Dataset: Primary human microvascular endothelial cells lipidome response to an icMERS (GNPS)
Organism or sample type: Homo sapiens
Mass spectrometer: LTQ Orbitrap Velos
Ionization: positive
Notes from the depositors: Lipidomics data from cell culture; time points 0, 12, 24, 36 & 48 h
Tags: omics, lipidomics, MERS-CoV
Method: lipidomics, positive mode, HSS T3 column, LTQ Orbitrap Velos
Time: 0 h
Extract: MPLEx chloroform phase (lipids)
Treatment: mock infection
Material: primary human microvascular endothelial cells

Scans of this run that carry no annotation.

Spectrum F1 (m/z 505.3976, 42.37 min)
151.140 5
377.464 6
405.404 4
407.296 7
447.361 6
448.283 12
449.258 73
459.390 5
469.468 11
487.400 100
488.438 11
497.212 4
505.404 40

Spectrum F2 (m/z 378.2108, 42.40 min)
95.085 52
97.064 72
109.100 91
111.117 51
122.990 44
123.116 100
145.881 38
145.951 45
224.880 42
303.287 49
313.309 40
350.374 59

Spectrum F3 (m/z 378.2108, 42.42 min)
97.092 29
99.063 17
113.078 12
123.148 26
141.032 17
157.111 10
165.152 15
192.157 11
193.119 16
231.103 22
248.203 15
266.073 13
276.128 13
315.183 16
348.358 78
359.722 10
360.425 100
361.318 48

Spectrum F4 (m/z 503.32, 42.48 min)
307.108 8
335.139 8
363.170 31
391.202 100
419.233 5
447.264 59
503.326 8

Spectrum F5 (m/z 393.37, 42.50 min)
95.085 26
97.100 18
109.101 37
111.116 18
113.059 19
123.116 41
137.132 34
141.091 12
151.148 20
155.106 17
165.127 12
165.163 15
179.142 10
179.179 14
183.137 42
207.174 9
375.360 32
393.369 100

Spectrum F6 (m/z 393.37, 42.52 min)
109.121 6
123.073 7
137.164 6
151.093 7
165.142 9
225.176 6
239.287 7
249.307 9
253.278 6
281.302 13
291.310 5
295.315 8
309.338 14
323.297 6
337.289 12
357.379 14
375.408 100
376.290 26

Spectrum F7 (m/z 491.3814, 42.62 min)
109.103 4
123.134 6
165.177 5
417.418 8
431.447 9
433.406 17
435.403 11
445.351 8
446.441 8
455.482 9
473.459 100
474.313 11

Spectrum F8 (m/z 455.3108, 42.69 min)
155.119 6
175.071 6
217.168 12
245.231 12
315.321 12
325.129 8
329.247 13
385.409 7
395.157 12
397.439 8
399.244 38
400.401 9
409.349 9
413.462 30
423.397 6
436.672 25
437.422 100
438.498 21

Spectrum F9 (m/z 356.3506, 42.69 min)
100.112 2
285.298 4
294.314 3
296.330 5
298.345 2
300.325 2
326.340 41
338.375 7
339.324 12
356.353 100

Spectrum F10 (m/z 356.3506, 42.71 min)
282.320 5
338.373 51
339.360 100
340.083 5

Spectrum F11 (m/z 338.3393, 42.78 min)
109.143 5
111.091 5
184.227 5
198.215 8
212.236 9
254.276 12
303.352 53
321.351 100

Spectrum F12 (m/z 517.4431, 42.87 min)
363.333 15
405.350 100
445.418 4
502.450 13

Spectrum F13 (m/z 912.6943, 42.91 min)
227.200 97
255.231 100
283.018 12

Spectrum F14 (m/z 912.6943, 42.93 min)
227.176 78
255.212 100
283.069 16
387.335 4
630.649 5
651.579 5
652.594 39
895.738 10

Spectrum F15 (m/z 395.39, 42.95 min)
97.132 12
109.074 13
111.076 11
123.150 8
137.176 7
149.137 20
151.150 10
165.154 7
167.173 6
177.207 7
191.129 22
233.195 9
319.395 5
339.349 12
354.327 7
359.347 46
377.357 100
378.453 7

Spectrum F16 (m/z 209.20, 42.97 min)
149.037 99
167.141 50
191.110 100

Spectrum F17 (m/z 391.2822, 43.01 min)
113.088 29
148.987 100
167.000 18
261.002 15
279.098 94
373.286 15

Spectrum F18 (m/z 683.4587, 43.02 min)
370.381 13
625.728 4
665.713 24
666.372 100

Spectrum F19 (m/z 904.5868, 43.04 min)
283.009 24
469.374 18
559.380 17
644.707 26
645.544 100
649.612 23
767.830 26
811.545 20
817.616 59
818.529 42
844.637 19
846.693 46
857.818 19
861.268 34
868.714 20
870.592 20
886.784 54
887.770 100

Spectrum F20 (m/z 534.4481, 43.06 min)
265.277 5
324.347 6
408.401 6
418.483 6
453.376 5
474.476 5
475.461 5
477.458 8
478.529 12
479.396 10
481.405 5
488.298 6
489.506 8
490.412 6
498.555 7
499.487 11
516.510 100
517.365 31

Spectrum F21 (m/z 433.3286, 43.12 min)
99.101 17
127.086 63
141.131 79
148.987 39
195.124 6
275.076 96
289.110 100
293.248 30
307.172 29
415.368 11

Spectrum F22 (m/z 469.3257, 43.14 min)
259.280 6
329.189 100
330.264 13
357.225 8
413.170 8
422.509 18
423.322 6
450.443 18
451.484 43
452.464 21

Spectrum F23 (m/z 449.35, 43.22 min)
85.112 30
99.094 15
109.116 7
123.129 17
141.052 50
142.102 43
143.093 11
151.177 10
289.246 14
290.166 30
291.182 30
307.198 17
308.186 50
309.217 65
391.387 15
393.410 11
413.474 9
431.455 100

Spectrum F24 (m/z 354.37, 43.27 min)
277.293 7
284.331 100
295.256 46
308.293 4
312.348 35
336.358 39
337.400 18

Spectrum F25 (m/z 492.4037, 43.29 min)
437.331 9
447.326 14
448.340 100
475.432 44

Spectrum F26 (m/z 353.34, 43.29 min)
95.085 45
97.064 11
97.100 48
107.085 8
109.101 53
111.080 10
111.116 27
121.100 19
123.116 29
125.132 8
135.116 15
137.132 13
149.131 17
151.147 15
163.147 10
285.277 8
317.319 18
335.329 100

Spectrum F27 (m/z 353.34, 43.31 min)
95.115 8
109.144 9
137.115 6
149.141 10
151.173 6
227.235 6
283.305 6
285.325 39
293.315 7
295.321 11
297.330 5
307.349 11
311.386 15
317.339 56
318.348 9
321.319 19
335.393 100
336.392 36

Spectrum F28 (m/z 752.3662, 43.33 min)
184.033 100
391.281 6
392.402 5
479.376 6
497.382 7
498.377 7
568.151 5
610.612 5
611.578 10
658.801 7
665.373 5
689.546 6
692.602 5
694.354 5
707.470 10
717.582 5
734.615 20
735.547 15

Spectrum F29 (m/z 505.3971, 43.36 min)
149.143 4
375.380 8
393.337 4
407.245 11
445.471 7
447.481 4
449.395 20
459.472 7
461.473 4
469.383 8
477.743 4
487.442 100
488.322 10
497.040 14

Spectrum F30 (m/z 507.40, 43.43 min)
471.445 14
489.450 100
490.407 4

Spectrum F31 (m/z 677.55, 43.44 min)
184.073 100
185.076 29
186.077 13

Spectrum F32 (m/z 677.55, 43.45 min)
184.034 100
185.073 35
186.052 14
555.470 4
621.543 5
659.620 24

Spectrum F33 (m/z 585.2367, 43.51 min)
211.210 13
303.360 4
323.219 7
340.102 26
395.153 5
445.440 4
472.414 5
473.324 7
497.338 5
527.363 10
528.259 5
529.376 40
540.466 5
550.522 7
566.557 30
567.547 100
568.273 84
576.572 7

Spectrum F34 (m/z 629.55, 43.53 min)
271.269 8
341.326 100
342.383 17
343.339 9
345.357 6
517.416 6
611.578 8

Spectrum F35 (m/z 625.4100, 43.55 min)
201.112 6
251.056 10
339.333 32
341.115 8
411.318 6
503.414 7
515.405 26
517.351 32
533.324 40
568.166 6
569.301 19
607.418 100
608.384 5

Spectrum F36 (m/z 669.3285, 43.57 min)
295.318 47
309.189 4
314.354 21
340.106 16
429.268 6
502.536 5
539.361 4
551.344 6
613.465 11
622.486 5
623.508 6
624.486 37
630.709 31
631.622 23
632.642 7
633.709 6
651.109 14
652.242 100

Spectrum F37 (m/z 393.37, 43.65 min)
95.085 33
97.100 24
109.101 46
111.116 23
123.116 50
137.132 57
141.091 15
151.148 29
165.127 15
165.163 25
179.179 20
183.137 56
197.153 14
207.174 14
249.220 15
357.349 14
375.360 54
393.371 100

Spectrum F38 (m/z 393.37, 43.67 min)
151.130 6
165.205 8
183.189 7
207.193 7
225.208 7
239.233 10
249.253 10
253.209 11
267.201 10
281.240 11
295.235 14
309.303 17
323.310 10
337.303 8
347.430 10
357.414 14
375.382 100
376.293 9

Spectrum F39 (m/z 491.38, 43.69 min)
123.018 8
431.428 7
433.376 10
435.472 6
445.450 5
455.513 13
473.463 100
474.413 7

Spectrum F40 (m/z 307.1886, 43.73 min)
85.119 25
141.152 23
148.978 100
167.065 54
251.073 6
289.171 22

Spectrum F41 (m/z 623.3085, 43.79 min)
267.220 21
322.037 13
511.242 11
567.320 100
605.669 12
606.320 37

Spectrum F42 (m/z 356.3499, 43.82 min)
326.353 12
338.319 31
339.327 100

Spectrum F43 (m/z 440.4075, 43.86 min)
283.262 20
300.288 21
340.319 92
384.346 4
440.408 100

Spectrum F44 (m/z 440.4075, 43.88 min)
283.286 14
300.292 19
340.359 100
341.345 9
384.349 9
423.423 21

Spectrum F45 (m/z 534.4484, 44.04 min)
404.397 4
447.360 18
448.462 6
477.813 7
478.470 6
479.273 11
498.601 10
499.389 8
504.445 5
516.501 100
517.414 46

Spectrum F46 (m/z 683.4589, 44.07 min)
284.347 17
314.354 49
371.197 19
429.115 23
487.589 14
552.916 17
555.312 15
559.303 15
571.553 45
620.752 17
623.624 15
625.436 55
627.493 31
647.681 20
648.719 20
665.575 84
666.325 100
674.558 21

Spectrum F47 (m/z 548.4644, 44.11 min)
210.199 5
348.296 7
394.433 12
395.477 6
437.284 7
488.476 6
489.372 4
490.584 5
491.373 5
493.267 100
503.427 11
512.462 4
513.357 14
530.420 72
531.505 48

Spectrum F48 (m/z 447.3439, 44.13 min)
99.139 21
141.115 100
149.052 6
289.106 78
307.185 82

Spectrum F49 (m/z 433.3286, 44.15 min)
127.130 58
141.095 71
149.049 35
195.105 7
275.105 96
289.120 100
293.169 18
307.166 20
415.422 10

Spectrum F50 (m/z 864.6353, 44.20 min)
227.154 74
255.189 100
679.651 6
847.484 34

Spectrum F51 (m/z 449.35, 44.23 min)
99.116 31
100.131 15
141.125 100
142.142 77
143.142 24
149.074 7
151.133 8
165.152 6
289.221 32
290.170 67
291.170 81
307.216 19
308.206 65
309.203 72
391.380 10
413.463 9
431.390 61

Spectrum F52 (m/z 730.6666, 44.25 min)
184.073 100
185.076 18
186.077 7
284.329 7

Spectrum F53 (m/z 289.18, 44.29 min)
106.110 31
109.145 10
123.149 12
171.120 14
177.223 13
191.195 17
204.214 8
205.220 40
229.169 48
233.285 13
236.185 10
243.195 12
245.868 16
247.155 22
261.330 8
271.250 100
272.271 12
273.298 11

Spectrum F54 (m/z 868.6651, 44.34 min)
227.194 67
255.203 100
850.661 9
851.784 6

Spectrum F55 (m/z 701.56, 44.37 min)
184.019 100
642.395 29
683.540 14

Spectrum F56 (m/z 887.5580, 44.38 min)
133.084 6
171.137 6
227.200 9
255.231 23
265.009 8
265.252 4
283.018 100
283.261 6
284.333 7
309.277 12
341.303 7
343.268 7
344.203 4
605.547 24
627.528 12
887.571 7

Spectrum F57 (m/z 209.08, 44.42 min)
139.169 9
149.010 100
167.089 54
191.127 92

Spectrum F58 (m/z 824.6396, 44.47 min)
184.073 13
227.200 100
255.231 100

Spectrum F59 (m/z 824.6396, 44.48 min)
227.157 79
255.195 100
639.572 9
806.548 10
807.614 4

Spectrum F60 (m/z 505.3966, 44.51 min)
127.149 9
151.062 5
193.202 5
197.220 10
251.180 6
279.078 7
301.262 8
319.309 9
407.370 9
408.330 7
431.391 13
447.448 19
449.502 11
459.551 6
469.340 10
487.524 100
488.428 20
496.949 9
